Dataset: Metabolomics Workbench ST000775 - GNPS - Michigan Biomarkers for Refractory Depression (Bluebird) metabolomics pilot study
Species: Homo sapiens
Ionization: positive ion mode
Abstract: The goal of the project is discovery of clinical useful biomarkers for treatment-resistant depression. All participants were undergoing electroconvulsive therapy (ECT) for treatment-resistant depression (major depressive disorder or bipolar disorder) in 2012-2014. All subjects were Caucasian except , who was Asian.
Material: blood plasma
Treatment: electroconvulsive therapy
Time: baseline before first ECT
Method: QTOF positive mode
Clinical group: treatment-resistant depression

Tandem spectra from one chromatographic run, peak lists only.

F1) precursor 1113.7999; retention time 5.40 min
mass | I
----- | -----
184.0759 | 18
540.4836 | 10
664.4623 | 98
665.4551 | 26
665.4874 | 31
701.5565 | 38
723.5385 | 671
724.5407 | 240
724.5951 | 13
725.5289 | 10
725.5417 | 20
725.5731 | 21
739.4906 | 18
802.4875 | 100
802.5186 | 37
803.4805 | 9
803.5134 | 35
863.5226 | 10
863.5351 | 16
1018.5020 | 11
1055.6199 | 11
1082.3149 | 29
1082.7595 | 11
1082.7986 | 120
1096.6594 | 33
1096.7039 | 11
1096.7366 | 11
1113.8037 | 999

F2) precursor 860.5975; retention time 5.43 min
mass | I
----- | -----
59.0636 | 8
184.0725 | 19
250.2529 | 10
262.2534 | 164
264.2677 | 21
280.2644 | 14
488.4834 | 17
500.4827 | 86
502.4904 | 14
518.4927 | 691
536.5024 | 115
624.5120 | 9
680.5424 | 34
698.5634 | 11
775.4925 | 17
798.4690 | 11
800.5213 | 33
800.5568 | 13
802.5541 | 106
842.5947 | 785
860.5986 | 999

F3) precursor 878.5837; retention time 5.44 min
mass | I
----- | -----
518.4952 | 11
519.4973 | 26
601.5179 | 999
843.5998 | 41
861.5486 | 171
878.5732 | 142

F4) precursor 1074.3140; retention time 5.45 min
mass | I
----- | -----
540.4776 | 64
541.4810 | 29
601.5169 | 11
643.3329 | 13
655.4749 | 10
664.4688 | 231
665.4690 | 64
697.5307 | 11
709.0473 | 11
721.2383 | 10
723.5380 | 999
724.5441 | 513
725.5464 | 30
880.5540 | 12
1074.3175 | 633

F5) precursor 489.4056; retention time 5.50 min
mass | I
----- | -----
59.0633 | 550
167.0688 | 15
431.3498 | 133
487.8405 | 10
487.8616 | 7
489.4033 | 999

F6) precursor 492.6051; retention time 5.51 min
mass | I
----- | -----
59.0633 | 341
60.0648 | 111
94.1145 | 33
167.0637 | 11
167.0764 | 11
189.0905 | 12
236.2437 | 52
251.0423 | 157
307.1000 | 73
307.1102 | 148
363.1732 | 492
370.6541 | 16
419.2284 | 368
429.3631 | 140
431.3528 | 531
434.3513 | 194
475.2933 | 435
475.6571 | 37
492.6015 | 999

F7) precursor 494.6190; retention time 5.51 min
mass | I
----- | -----
139.0629 | 13
187.0347 | 152
368.3738 | 14
453.3343 | 999
453.3908 | 95
455.5435 | 16

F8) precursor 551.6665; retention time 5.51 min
mass | I
----- | -----
59.0631 | 360
60.0659 | 41
195.0354 | 42
217.1642 | 11
371.0971 | 44
469.3387 | 172
469.3670 | 287
551.6587 | 999

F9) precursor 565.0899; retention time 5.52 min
mass | I
----- | -----
116.9671 | 20
134.9813 | 14
195.0360 | 266
268.9496 | 14
311.0018 | 63
329.0062 | 129
353.0485 | 39
371.0536 | 999
565.0849 | 62

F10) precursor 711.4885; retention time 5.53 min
mass | I
----- | -----
146.9820 | 17
488.4814 | 22
528.4733 | 654
652.4654 | 999

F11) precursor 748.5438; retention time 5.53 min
mass | I
----- | -----
184.0731 | 412
185.0761 | 51
301.1348 | 11
528.4826 | 12
672.5605 | 15
689.5548 | 80
690.5589 | 999
748.5441 | 700

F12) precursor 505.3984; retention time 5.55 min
mass | I
----- | -----
58.8935 | 24
59.0629 | 999
59.0854 | 12
165.0900 | 35
167.0674 | 87
427.3573 | 29
432.3654 | 43
445.3640 | 37
445.3800 | 13
447.3832 | 20
463.3705 | 27
470.3699 | 38
487.3939 | 21
487.7679 | 21
505.4026 | 530

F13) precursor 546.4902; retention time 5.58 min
mass | I
----- | -----
55.0616 | 10
59.0621 | 44
83.0871 | 55
100.1124 | 836
414.3561 | 36
429.3739 | 86
431.3653 | 36
466.4267 | 28
528.3329 | 116
546.4873 | 999

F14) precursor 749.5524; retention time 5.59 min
mass | I
----- | -----
184.0729 | 74
185.0745 | 19
186.0787 | 9
566.4892 | 135
690.4819 | 189
690.5493 | 28
690.5821 | 8
691.5656 | 211
711.5307 | 20
749.5518 | 999

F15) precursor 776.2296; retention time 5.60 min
mass | I
----- | -----
184.0730 | 129
185.0766 | 34
186.0790 | 16
207.0343 | 19
223.0647 | 51
267.0017 | 62
281.0509 | 152
285.0149 | 21
297.0836 | 66
299.0651 | 14
341.0179 | 131
355.0713 | 366
359.0344 | 25
371.1023 | 400
389.1253 | 21
415.0421 | 24
429.0883 | 162
445.1200 | 184
503.1081 | 145
519.1323 | 37
519.1603 | 19
593.4521 | 63
717.4487 | 31
717.4818 | 14
725.1759 | 28
741.1874 | 118
773.7327 | 22
776.2236 | 999

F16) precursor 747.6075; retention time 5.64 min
mass | I
----- | -----
184.0732 | 485
689.5573 | 999
729.5964 | 22
747.5988 | 813

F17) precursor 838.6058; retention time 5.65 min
mass | I
----- | -----
184.0734 | 120
753.5225 | 18
780.5511 | 999
838.6026 | 237

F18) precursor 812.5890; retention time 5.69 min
mass | I
----- | -----
184.0733 | 135
627.5325 | 51
752.5232 | 14
754.5350 | 999
812.5935 | 485

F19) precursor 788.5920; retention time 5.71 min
mass | I
----- | -----
184.0736 | 152
730.5362 | 999
788.5865 | 293

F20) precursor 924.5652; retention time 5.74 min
mass | I
----- | -----
184.0737 | 108
730.5350 | 999
924.5642 | 267

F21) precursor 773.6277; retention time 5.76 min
mass | I
----- | -----
184.0727 | 245
713.4857 | 999
715.5707 | 699
755.5922 | 12
756.5334 | 21

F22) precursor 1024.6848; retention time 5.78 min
mass | I
----- | -----
184.0716 | 49
184.0809 | 24
236.2390 | 19
252.2718 | 8
264.2687 | 118
282.2856 | 9
490.4855 | 21
502.4981 | 86
504.5161 | 21
520.5084 | 527
538.5143 | 134
682.5499 | 50
682.5754 | 45
700.5469 | 14
700.5917 | 39
730.5419 | 10
830.5659 | 735
830.6392 | 10
830.6909 | 14
844.5928 | 48
844.6204 | 55
844.6433 | 22
862.6185 | 31
951.4384 | 15
964.5292 | 11
1006.6670 | 612
1007.4548 | 37
1024.6708 | 999

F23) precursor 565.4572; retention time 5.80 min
mass | I
----- | -----
59.0630 | 319
116.9702 | 15
131.0849 | 12
165.0899 | 22
177.0896 | 39
191.1417 | 14
195.0365 | 156
205.1201 | 15
233.1552 | 16
268.9488 | 17
295.0034 | 13
310.9972 | 52
317.2474 | 15
329.0067 | 65
345.2821 | 12
353.0413 | 22
371.0549 | 600
383.3686 | 17
405.3758 | 11
411.3604 | 14
429.3713 | 310
487.4334 | 26
489.3920 | 984
505.4336 | 56
509.1801 | 22
547.4399 | 15
550.4158 | 24
565.4565 | 999

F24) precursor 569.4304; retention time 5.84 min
mass | I
----- | -----
55.0560 | 197
59.0645 | 340
69.0714 | 88
71.0511 | 314
107.0911 | 385
109.1072 | 500
125.0921 | 59
141.0667 | 63
143.1073 | 64
145.1031 | 513
147.1136 | 258
157.0978 | 111
159.1062 | 201
166.0767 | 274
171.1253 | 579
175.1518 | 211
182.1078 | 287
183.1171 | 216
185.1342 | 72
209.1292 | 538
222.1333 | 79
413.3234 | 540
430.3772 | 221
448.9835 | 920
509.3389 | 120
533.4266 | 368
551.4080 | 624
551.4341 | 999

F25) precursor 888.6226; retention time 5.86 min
mass | I
----- | -----
184.0730 | 95
627.5301 | 15
628.5342 | 114
830.5659 | 999
888.6139 | 184

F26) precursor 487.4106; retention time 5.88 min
mass | I
----- | -----
97.1038 | 23
111.1199 | 117
149.0941 | 47
151.0794 | 47
165.0917 | 527
175.0773 | 41
175.1039 | 30
177.0985 | 31
179.0686 | 51
187.1156 | 31
189.0913 | 83
191.1070 | 99
203.1053 | 323
205.1216 | 108
217.1194 | 79
219.1440 | 34
221.1071 | 23
231.1367 | 134
245.1546 | 24
261.2595 | 25
385.3385 | 45
399.3268 | 242
415.3543 | 31
427.0007 | 47
427.3566 | 999
429.3785 | 119
445.3760 | 304
487.4132 | 816

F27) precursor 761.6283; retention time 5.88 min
mass | I
----- | -----
184.0734 | 311
685.5618 | 13
703.5719 | 999
761.6245 | 136

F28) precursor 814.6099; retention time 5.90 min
mass | I
----- | -----
184.0733 | 135
756.5510 | 999
814.6010 | 190

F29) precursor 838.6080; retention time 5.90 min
mass | I
----- | -----
184.0733 | 126
780.5515 | 999
838.6044 | 140

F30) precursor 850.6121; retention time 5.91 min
mass | I
----- | -----
184.0727 | 118
780.5439 | 10
792.5483 | 999
850.6026 | 172

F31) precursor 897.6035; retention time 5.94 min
mass | I
----- | -----
184.0734 | 189
703.5734 | 999
897.6003 | 169

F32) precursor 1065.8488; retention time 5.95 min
mass | I
----- | -----
184.0732 | 156
542.4730 | 11
542.4931 | 36
666.4814 | 95
685.5624 | 11
703.5738 | 999
704.5616 | 18
704.5873 | 15
725.5515 | 694
726.5436 | 10
726.5768 | 12
780.5580 | 45
1065.8444 | 326

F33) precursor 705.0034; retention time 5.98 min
mass | I
----- | -----
86.0977 | 22
125.0000 | 44
184.0734 | 999
185.0764 | 235
186.0775 | 24
686.5665 | 36
702.3173 | 15

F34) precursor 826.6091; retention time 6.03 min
mass | I
----- | -----
184.0733 | 149
627.5317 | 13
768.5516 | 999
782.5684 | 10

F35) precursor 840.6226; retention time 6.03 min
mass | I
----- | -----
184.0735 | 121
782.5644 | 999
840.6177 | 147

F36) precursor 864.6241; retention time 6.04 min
mass | I
----- | -----
184.0736 | 106
806.5659 | 999
864.6195 | 158

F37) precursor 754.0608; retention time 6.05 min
mass | I
----- | -----
146.9821 | 29
184.0731 | 806
185.0749 | 22
542.4841 | 358
565.5148 | 103
568.5041 | 90
570.5172 | 201
573.4852 | 52
595.4683 | 26
599.4941 | 53
621.4587 | 40
621.4969 | 114
666.4829 | 289
692.5062 | 28
694.5008 | 71
694.5136 | 105
703.5782 | 985
704.5811 | 83
708.5197 | 29
725.5601 | 999
726.5687 | 316
727.2680 | 29
729.5754 | 218
744.5618 | 103
745.4714 | 169
745.4924 | 96
751.5632 | 44
751.5955 | 86

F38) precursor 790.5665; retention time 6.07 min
mass | I
----- | -----
184.0734 | 110
369.3513 | 999
386.3761 | 19
387.3622 | 14
404.3878 | 319
605.5421 | 14
607.4715 | 56
649.5137 | 20
731.4593 | 42
732.5724 | 61
780.5362 | 11
782.5637 | 11
790.5638 | 914

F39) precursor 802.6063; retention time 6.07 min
mass | I
----- | -----
184.0735 | 179
219.1741 | 35
220.1789 | 15
619.4695 | 54
743.4601 | 52
744.5519 | 999

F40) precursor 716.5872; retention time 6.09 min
mass | I
----- | -----
86.0966 | 22
124.9975 | 29
184.0725 | 999
185.0778 | 35
252.2714 | 41
264.2670 | 148
272.2532 | 37
282.2841 | 24
464.3565 | 32
506.4955 | 97
518.4915 | 250
536.5043 | 258
554.5209 | 51
573.4869 | 22
575.4934 | 90
698.5544 | 620
714.2341 | 20
714.2595 | 55

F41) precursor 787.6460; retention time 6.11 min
mass | I
----- | -----
184.0731 | 295
727.5664 | 23
729.5883 | 999

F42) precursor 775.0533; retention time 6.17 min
mass | I
----- | -----
86.1013 | 5
184.0740 | 90
444.2132 | 32
463.8109 | 12
478.3221 | 51
478.3421 | 22
479.3349 | 20
522.5228 | 21
550.3266 | 40
550.3531 | 13
623.4831 | 18
623.5095 | 14
646.9266 | 28
646.9482 | 33
684.4440 | 10
684.4725 | 19
717.5847 | 38
770.5933 | 5
772.5848 | 5
773.0361 | 5
775.0480 | 999

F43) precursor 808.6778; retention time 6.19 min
mass | I
----- | -----
86.0980 | 26
125.0004 | 65
184.0735 | 999
185.0764 | 511
186.0782 | 246
805.9787 | 160

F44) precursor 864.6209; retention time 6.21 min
mass | I
----- | -----
184.0736 | 105
803.9709 | 13
806.5651 | 999
864.6189 | 107

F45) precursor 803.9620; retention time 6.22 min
mass | I
----- | -----
125.0007 | 11
184.0735 | 585
185.0757 | 55
621.4872 | 38
745.4731 | 35
745.5508 | 50
758.5684 | 13
782.5662 | 781
783.5693 | 999
784.5714 | 307

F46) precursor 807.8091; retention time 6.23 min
mass | I
----- | -----
86.0978 | 39
125.0003 | 94
184.0731 | 999
184.9628 | 56
185.0758 | 362
496.3357 | 34
497.3423 | 33
551.3307 | 23
624.5046 | 24
804.9782 | 209

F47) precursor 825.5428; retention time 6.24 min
mass | I
----- | -----
184.0733 | 107
185.0774 | 27
478.3244 | 72
497.3206 | 6
550.2698 | 9
550.3231 | 87
623.5066 | 28
624.5054 | 7
661.4203 | 9
697.4267 | 31
712.2629 | 15
765.4838 | 9
766.5579 | 20
767.5754 | 178
782.5693 | 10
783.5721 | 29
783.6070 | 11
784.5817 | 10
785.4482 | 31
785.4911 | 8
806.5671 | 52
807.5689 | 113
807.6115 | 11
808.5621 | 15
808.5933 | 27
809.5829 | 17
822.5193 | 7
825.5438 | 999

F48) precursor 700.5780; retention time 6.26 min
mass | I
----- | -----
236.2347 | 18
252.2679 | 35
264.2677 | 470
282.2797 | 59
490.4994 | 32
502.4972 | 133
504.5103 | 32
518.8365 | 10
520.5067 | 568
538.5161 | 72
682.5604 | 999
700.5687 | 356

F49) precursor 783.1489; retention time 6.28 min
mass | I
----- | -----
86.0975 | 36
124.9995 | 69
166.0622 | 12
184.0726 | 999
185.0754 | 198
496.3371 | 23
497.3409 | 11
780.0455 | 30
781.0493 | 57

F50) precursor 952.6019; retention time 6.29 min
mass | I
----- | -----
184.0717 | 104
758.5650 | 999
952.5892 | 264

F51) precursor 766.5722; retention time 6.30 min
mass | I
----- | -----
184.0735 | 266
581.5425 | 25
623.5004 | 16
624.5064 | 24
625.5092 | 175
758.5691 | 999
766.5673 | 508
